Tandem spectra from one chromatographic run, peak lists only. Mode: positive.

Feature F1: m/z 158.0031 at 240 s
- 158.0033|3
- 148.0187|3
- 130.0084|2
- 125.0027|100
- 106.9921|61
- 102.0914|4
- 97.0078|36
- 78.9973|12

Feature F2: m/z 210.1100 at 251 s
- 210.1120|100
- 192.1022|42
- 186.9653|11
- 186.8252|2
- 156.0898|2
- 151.0394|14
- 118.0501|3
- 114.9085|2
- 111.9317|2

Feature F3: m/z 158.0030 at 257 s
- 158.0031|3
- 148.0185|2
- 125.0027|100
- 106.9921|61
- 102.0915|4
- 97.0077|37
- 78.9974|13

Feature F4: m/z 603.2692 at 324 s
- 415.1645|100
- 263.0802|37
- 245.0698|74
- 227.0591|14

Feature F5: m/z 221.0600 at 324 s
- 198.0435|7
- 193.0385|36
- 175.0279|100
- 174.9849|2
- 157.0173|20
- 149.0235|10
- 90.9767|5

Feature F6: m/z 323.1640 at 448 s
- 318.1593|29
- 300.1478|100
- 282.1376|30

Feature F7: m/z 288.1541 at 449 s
- 288.1550|100
- 270.2064|14
- 243.1684|7
- 226.1809|11
- 165.1138|11
- 130.0434|7
- 124.0861|9
- 87.9055|5
- 85.0573|6
- 79.9314|5

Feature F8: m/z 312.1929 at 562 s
- 312.1931|100
- 230.1385|5
- 221.1155|4
- 189.1132|6
- 169.1180|3
- 148.0877|6
- 107.0603|5

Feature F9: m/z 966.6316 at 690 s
- 819.4650|2
- 763.4055|3
- 707.3422|5
- 615.3507|5
- 559.2972|3
- 471.2418|2
- 275.1652|2
- 267.1234|2
- 259.1692|100
- 219.1742|7
- 219.1020|61
- 203.1069|12
- 163.0391|21
- 83.0496|6

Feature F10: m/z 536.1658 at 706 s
- 503.1076|5
- 447.3482|2
- 415.0373|14
- 359.0290|8
- 344.9770|14
- 299.0614|100
- 283.0302|6
- 281.0507|11
- 239.0952|7
- 225.0432|4
- 223.0642|4
- 221.0845|2
- 167.0557|27
- 149.0451|13
- 91.0575|12

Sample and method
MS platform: Q-Exactive
Method: Q-Exactive LC-MS/MS
Run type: blank
Study: DOM Scripps Pier - 02162016
Keywords: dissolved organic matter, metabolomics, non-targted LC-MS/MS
